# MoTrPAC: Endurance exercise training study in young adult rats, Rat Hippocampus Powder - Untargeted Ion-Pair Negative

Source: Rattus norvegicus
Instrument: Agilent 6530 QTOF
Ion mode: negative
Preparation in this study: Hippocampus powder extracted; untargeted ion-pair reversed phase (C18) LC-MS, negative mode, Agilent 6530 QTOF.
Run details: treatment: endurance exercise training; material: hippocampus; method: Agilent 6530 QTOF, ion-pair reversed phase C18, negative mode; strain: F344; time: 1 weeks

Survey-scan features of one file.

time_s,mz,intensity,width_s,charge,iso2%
870,1192.050,1.5e3,7,1,-
870,1179.043,1.4e3,11,-,-
870,1131.029,1.4e3,16,-,-
870,1141.039,1.3e3,8,-,-
870,1165.032,1.3e3,7,-,-
870,1195.043,1.3e3,6,-,-
870,954.020,1.2e3,9,-,-
870,787.613,1.1e3,7,-,-
870,1127.029,1.1e3,7,-,-
870,978.032,1.0e3,7,-,-
871,996.742,4.2e3,7,-,-
871,1081.716,3.6e3,6,-,-
871,741.807,2.9e3,7,-,-
871,656.831,2.7e3,7,-,-
871,953.038,1.9e3,10,-,-
871,1038.029,1.9e3,7,-,-
871,685.274,1.9e3,7,-,-
871,1123.006,1.8e3,10,-,-
871,998.027,1.8e3,16,1,-
871,1160.050,1.8e3,7,-,-
871,1070.032,1.7e3,15,-,-
871,571.851,1.6e3,7,-,-
871,1028.037,1.5e3,7,-,-
871,1104.041,1.5e3,7,-,-
871,1090.041,1.5e3,11,-,-
871,996.025,1.4e3,6,1,-
871,968.022,1.3e3,24,-,-
871,1045.034,1.3e3,6,-,-
871,868.061,1.3e3,7,-,-
871,1060.038,1.2e3,8,-,-
871,1074.039,1.2e3,7,-,-
871,1063.032,1.1e3,7,-,-
871,574.307,1.1e3,7,-,-
871,1109.030,1.0e3,11,-,-
871,1151.045,9.3e2,6,-,-
872,1007.016,9.5e2,17,-,-
873,1086.038,1.9e3,8,-,-
873,1098.028,1.6e3,13,1,75
873,1096.037,1.5e3,7,-,-
873,1140.027,1.5e3,15,-,-
873,1078.028,1.5e3,5,-,-
873,1004.004,1.5e3,6,-,-
873,1084.036,1.4e3,7,-,-
873,1112.031,1.4e3,14,1,-
873,1092.022,1.3e3,13,-,-
873,1002.027,1.3e3,14,-,-
873,1159.032,1.3e3,7,-,-
873,1014.025,1.2e3,13,1,-
873,1061.025,1.0e3,12,-,-
873,972.028,1.0e3,14,-,-
873,960.003,9.6e2,10,-,-
873,964.017,9.6e2,14,-,-
874,809.599,4.1e3,7,1,-
874,730.618,2.5e3,7,1,-
874,468.284,2.3e3,7,-,-
874,1008.035,1.7e3,6,-,-
874,632.277,1.7e3,7,-,-
874,1072.038,1.6e3,7,-,-
874,1152.052,1.6e3,7,-,-
874,663.309,1.3e3,5,-,-
874,316.920,1.3e3,7,-,-
874,1106.029,1.2e3,15,-,-
874,992.007,1.2e3,4,-,-
874,1161.036,1.2e3,6,-,-
874,970.024,1.1e3,6,-,-
874,1047.016,9.1e2,11,-,-
875,505.343,1.9e3,11,-,-
875,498.293,1.7e3,7,-,-
875,512.308,1.7e3,7,-,-
875,1156.035,1.6e3,14,-,-
875,1128.032,1.5e3,15,-,-
875,920.029,1.1e3,7,-,-
875,952.030,1.1e3,7,-,-
875,823.613,1.0e3,5,-,-
876,1062.021,1.7e3,14,-,-
876,1153.027,1.1e3,11,-,-
876,992.992,1.0e3,9,-,-
877,1070.209,2.7e3,8,-,-
877,647.316,1.5e3,12,-,-
877,497.303,1.5e3,7,-,-
877,1158.029,1.3e3,11,-,-
877,1184.030,1.3e3,9,1,-
877,1064.019,1.3e3,6,-,-
877,1067.019,1.2e3,8,-,-
877,1156.186,1.1e3,11,-,-
877,688.217,9.6e2,8,-,-
878,900.036,2.3e3,5,-,-
878,822.023,1.8e3,6,-,-
878,1166.023,1.2e3,10,-,-
878,1168.026,1.0e3,10,-,-
878,958.016,1.0e3,8,-,-
878,934.007,9.2e2,5,-,-
879,397.147,3.3e3,11,-,-
879,1176.021,1.4e3,10,-,-
879,966.004,1.1e3,12,1,-
879,1142.020,1.0e3,9,-,-
879,1165.011,9.3e2,5,-,-
879,1006.016,9.2e2,10,-,-
879,979.475,9.1e2,7,-,-
880,824.554,1.8e3,8,1,-
880,362.186,1.7e3,5,-,-
880,982.017,1.4e3,14,-,-
880,578.374,1.3e3,9,-,-
880,563.124,1.3e3,9,-,-
880,1064.456,1.3e3,7,-,-
880,996.028,1.2e3,8,-,-
880,141.016,1.2e3,8,-,-
880,607.375,1.1e3,10,-,-
880,980.501,9.1e2,7,-,-
881,990.992,3.3e3,5,-,-
881,1040.033,1.6e3,5,-,-
881,731.622,1.6e3,7,-,-
881,1064.029,1.5e3,6,-,-
881,1150.038,1.5e3,10,-,-
881,907.016,1.4e3,5,-,-
881,632.281,1.4e3,8,-,-
881,1000.020,1.3e3,15,-,-
881,495.298,1.1e3,11,-,-
881,1160.036,1.1e3,7,-,-
881,1093.009,9.2e2,9,-,-
882,481.259,2.9e3,5,-,-
882,1038.423,2.8e3,6,1,-
882,728.265,2.8e3,6,-,-
882,586.325,2.1e3,14,1,-
882,554.302,1.8e3,15,-,-
882,397.225,1.7e3,5,-,-
882,468.284,1.5e3,8,-,-
882,1038.021,1.5e3,7,-,-
882,1192.036,1.2e3,9,-,-
882,1194.031,1.2e3,7,-,-
882,1052.028,1.1e3,7,-,-
882,1144.029,1.1e3,10,-,-
882,1136.027,1.1e3,10,-,-
882,1129.022,1.0e3,10,-,-
882,956.008,1.0e3,4,-,-
882,1066.039,9.5e2,7,-,-
883,389.309,3.9e3,7,1,-
883,953.446,3.4e3,6,1,-
883,327.194,3.1e3,5,-,-
883,931.464,2.4e3,6,1,-
883,297.152,2.0e3,7,-,-
883,911.763,1.8e3,7,-,-
883,1123.402,1.6e3,6,1,-
883,787.613,1.4e3,7,-,-
883,1198.035,1.4e3,5,-,-
883,1188.046,1.1e3,7,-,-
883,725.287,1.1e3,8,-,-
883,1138.034,9.8e2,6,-,-
883,469.030,9.6e2,7,-,-
883,1148.034,9.2e2,8,-,-
884,1044.175,4.0e3,6,1,-
884,981.020,3.6e3,7,-,-
884,1129.154,3.4e3,6,1,-
884,494.297,3.4e3,27,-,-
884,494.331,3.1e3,7,-,-
884,786.268,2.7e3,6,1,-
884,826.786,2.4e3,7,-,-
884,822.612,1.8e3,7,1,-
884,914.071,1.8e3,4,-,-
884,485.277,1.6e3,11,-,-
884,871.247,1.5e3,4,-,-
884,493.339,1.4e3,6,-,-
884,868.270,1.2e3,7,-,-
885,496.312,4.1e3,7,1,-
885,810.599,2.7e3,7,1,-
885,1188.564,2.6e3,4,1,-
885,570.330,2.6e3,7,-,-
885,783.294,2.5e3,6,-,-
885,507.273,2.3e3,4,-,-
885,441.252,1.8e3,6,-,-
885,668.628,1.6e3,7,-,-
885,1100.110,1.6e3,7,-,-
885,1015.137,1.5e3,6,-,-
885,741.809,1.5e3,7,-,-
885,491.322,1.5e3,9,-,-
885,542.301,1.4e3,10,-,-
885,132.923,1.1e3,12,-,-
885,869.563,9.9e2,6,-,-
885,1172.039,9.7e2,7,-,-
886,760.205,4.0e3,4,-,-
886,730.620,3.7e3,7,-,-
886,590.250,3.4e3,5,-,-
886,845.182,3.3e3,4,-,-
886,810.207,2.1e3,4,-,-
886,930.160,2.0e3,5,-,-
886,667.624,2.0e3,7,-,-
886,656.831,1.5e3,7,-,-
886,672.252,1.4e3,4,-,-
886,1166.696,1.3e3,7,-,-
886,881.451,1.1e3,7,-,-
886,1088.033,1.0e3,6,-,-
886,633.280,9.9e2,7,-,-
886,574.317,9.3e2,6,-,-
887,1137.422,1.2e3,5,-,-
889,809.539,3.9e3,11,-,-
889,532.236,3.4e3,5,-,-
889,557.385,3.2e3,5,-,-
889,570.288,2.2e3,17,-,-
889,688.234,2.1e3,11,-,-
889,592.260,1.9e3,8,-,-
889,668.578,1.7e3,3,-,-
889,558.255,1.6e3,9,-,-
889,666.046,1.6e3,11,1,-
889,492.128,1.5e3,10,-,-
889,491.286,1.5e3,11,-,-
889,727.537,1.3e3,11,-,-
889,674.307,1.1e3,9,-,-
889,571.152,1.0e3,11,-,-
890,658.369,3.8e3,6,1,-
890,557.342,3.7e3,6,-,-
890,533.247,2.5e3,6,-,-
890,651.327,2.5e3,8,1,-
890,826.406,2.3e3,10,-,-
890,843.249,2.1e3,11,1,-
890,721.357,1.7e3,5,-,-
890,928.219,1.7e3,8,-,-
890,669.245,1.6e3,6,1,-
890,933.361,1.5e3,6,1,-
890,328.163,1.2e3,7,-,-
890,1098.160,1.1e3,8,-,-
890,577.097,1.1e3,8,-,-
890,415.320,9.3e2,11,-,-
891,868.453,3.9e3,6,1,28
891,507.236,3.5e3,6,-,-
891,670.182,3.5e3,6,-,-
891,494.260,3.4e3,11,-,-
891,552.289,2.9e3,7,1,-
891,493.302,2.3e3,11,-,-
891,1174.875,1.5e3,11,-,-
891,928.016,1.5e3,5,-,-
891,953.421,1.5e3,11,-,-
891,646.272,1.4e3,10,-,-
891,574.125,1.3e3,8,-,-
891,471.967,1.2e3,11,-,-
891,1038.395,1.1e3,6,-,-
891,556.939,1.0e3,8,-,-
892,571.286,2.7e3,7,-,-
893,389.280,3.5e3,11,-,-
893,673.308,2.7e3,9,-,-
893,826.724,2.1e3,11,-,-
893,758.278,1.9e3,9,-,-
893,579.300,1.6e3,10,-,-
893,848.386,1.5e3,10,-,-
893,835.989,1.3e3,9,-,-
893,852.522,1.1e3,8,-,-
893,63.989,1.0e3,8,-,-
893,401.867,1.0e3,9,-,-
893,1037.943,9.8e2,11,-,-
894,1004.931,3.8e3,9,-,-
894,919.957,3.1e3,9,-,-
894,130.935,2.3e3,11,-,-
894,470.227,2.3e3,11,-,-
894,1089.904,2.0e3,11,-,-
894,994.277,2.0e3,5,1,-
894,1042.329,1.6e3,10,1,-
894,1127.299,1.5e3,10,1,-
894,435.178,1.5e3,5,-,-
894,1013.192,1.3e3,8,-,-
894,1079.251,9.8e2,5,-,-
894,811.539,9.7e2,11,-,-
895,864.124,4.0e3,11,1,-
895,872.386,3.9e3,10,1,19
895,949.094,3.2e3,8,1,-
895,607.238,2.6e3,10,-,-
895,892.447,2.4e3,13,-,-
895,957.358,2.0e3,10,1,-
895,1119.034,1.9e3,5,-,-
895,581.279,1.4e3,9,-,-
895,316.897,1.2e3,11,-,-
895,776.177,1.1e3,5,-,-
895,977.421,1.1e3,10,1,-
895,550.991,1.0e3,11,-,-
895,773.206,9.5e2,11,-,-
896,597.260,2.7e3,5,-,-
896,1034.066,2.4e3,11,1,-
896,552.233,2.3e3,6,1,-
896,1049.484,2.1e3,5,-,-
896,884.185,2.0e3,8,-,-
896,711.271,1.8e3,8,-,-
896,1091.529,1.6e3,4,-,-
896,911.696,1.5e3,11,-,-
896,653.183,1.4e3,5,-,-
896,1071.465,1.4e3,6,1,-
896,969.157,1.3e3,9,-,-
896,708.297,1.3e3,10,-,-
896,715.248,1.2e3,6,-,-
896,944.869,1.2e3,4,-,-
896,594.254,1.1e3,6,-,-
896,231.927,1.0e3,11,-,-
896,490.330,9.8e2,8,-,-
896,586.281,9.2e2,5,-,-
896,583.242,9.1e2,10,-,-
897,980.946,3.7e3,11,-,-
897,1074.237,2.0e3,5,1,-
897,607.267,1.9e3,11,1,-
897,799.215,1.6e3,13,-,-
897,1025.484,1.5e3,10,1,-
897,502.247,1.4e3,10,-,-
897,1166.608,1.3e3,11,-,-
897,303.210,1.2e3,5,-,-
897,143.980,1.2e3,11,-,-
897,671.186,1.2e3,10,-,-
897,1054.128,1.1e3,5,-,-
897,542.262,1.1e3,11,-,-
897,553.967,9.7e2,6,-,-
897,701.299,9.6e2,5,-,-
897,841.126,9.2e2,9,-,-
898,1067.529,2.8e3,5,1,-
898,1043.533,1.6e3,4,-,-
898,528.235,1.6e3,4,-,-
898,1152.501,1.5e3,8,-,-
898,1010.068,1.4e3,10,1,-
898,468.246,1.1e3,10,-,-
901,983.994,3.6e3,6,-,-
901,730.621,2.9e3,6,1,32
901,656.425,2.8e3,4,-,-
901,687.325,2.6e3,4,-,-
901,684.352,2.5e3,5,-,-
901,720.424,2.4e3,5,-,-
901,861.257,1.6e3,4,-,-
901,495.140,1.6e3,6,-,-
901,822.612,1.6e3,6,1,-
901,312.172,1.4e3,6,-,-
901,920.028,1.1e3,4,-,-
901,1074.317,9.9e2,6,-,-
901,967.506,9.0e2,5,-,-
902,578.346,3.2e3,6,1,-
902,911.764,2.7e3,6,-,-
902,679.246,2.0e3,5,-,-
902,665.094,1.5e3,5,-,-
902,297.153,1.5e3,6,-,-
902,590.392,1.4e3,6,-,-
902,882.533,1.4e3,5,1,-
902,231.943,1.3e3,6,-,-
902,362.236,1.3e3,5,-,-
902,554.009,1.2e3,6,-,-
902,491.324,1.1e3,10,-,-
902,799.435,1.1e3,6,-,-
902,849.199,1.1e3,5,-,-
902,666.301,1.0e3,6,-,-
902,1038.020,1.0e3,6,-,-
902,934.179,1.0e3,5,-,-
902,542.301,1.0e3,6,-,-
902,806.619,9.1e2,6,-,-
903,496.313,3.9e3,6,1,-
903,421.205,2.2e3,6,-,-
903,575.374,2.0e3,8,-,-
903,764.225,1.9e3,6,-,-
903,667.624,1.7e3,6,1,-
903,767.261,1.6e3,5,-,-
903,750.071,1.3e3,6,-,-
903,1019.154,1.2e3,6,-,-
903,783.402,1.1e3,6,-,-
903,552.370,1.1e3,6,-,-
903,492.320,9.7e2,7,-,-
903,882.615,9.3e2,6,1,-
903,836.253,9.3e2,5,-,-
904,509.155,3.1e3,6,-,-
904,594.133,2.9e3,6,-,-
904,679.112,2.7e3,6,1,-
904,764.089,2.4e3,6,-,-
904,975.501,2.1e3,4,-,-
904,810.599,2.1e3,6,-,-
904,337.206,2.0e3,5,-,-
904,307.195,2.0e3,6,-,-
904,727.376,1.8e3,6,-,-
904,568.258,1.8e3,6,-,-
904,571.854,1.7e3,6,-,-
904,934.043,1.7e3,6,-,-
904,671.355,1.5e3,5,-,-
904,1019.024,1.4e3,6,-,-
904,1188.979,1.4e3,5,-,-
904,143.992,1.3e3,6,-,-
904,316.922,1.3e3,6,-,-
904,556.983,1.1e3,6,-,-
904,790.592,1.1e3,5,-,-
904,571.398,1.0e3,6,-,-
904,469.030,1.0e3,6,-,-
905,741.809,3.3e3,6,-,-
905,1166.696,2.7e3,5,-,-
905,526.294,2.7e3,4,-,-
905,682.284,2.5e3,6,-,-
905,656.833,2.4e3,6,-,-
905,647.319,2.3e3,5,1,-
905,849.066,2.2e3,6,-,-
905,1104.002,1.6e3,5,-,-
905,401.898,1.2e3,6,-,-
905,673.368,1.0e3,4,-,-
907,628.318,9.2e2,11,-,-
909,575.330,1.8e3,5,-,-
909,566.306,9.5e2,12,-,-
911,629.319,1.4e3,10,-,-
912,1081.717,2.7e3,5,-,-
912,526.299,2.7e3,6,-,-
912,779.409,1.8e3,5,-,-
912,432.217,1.8e3,6,-,-
912,549.319,1.6e3,7,-,-
912,729.397,1.5e3,6,-,-
912,410.161,1.4e3,6,-,-
912,708.407,1.2e3,5,-,-
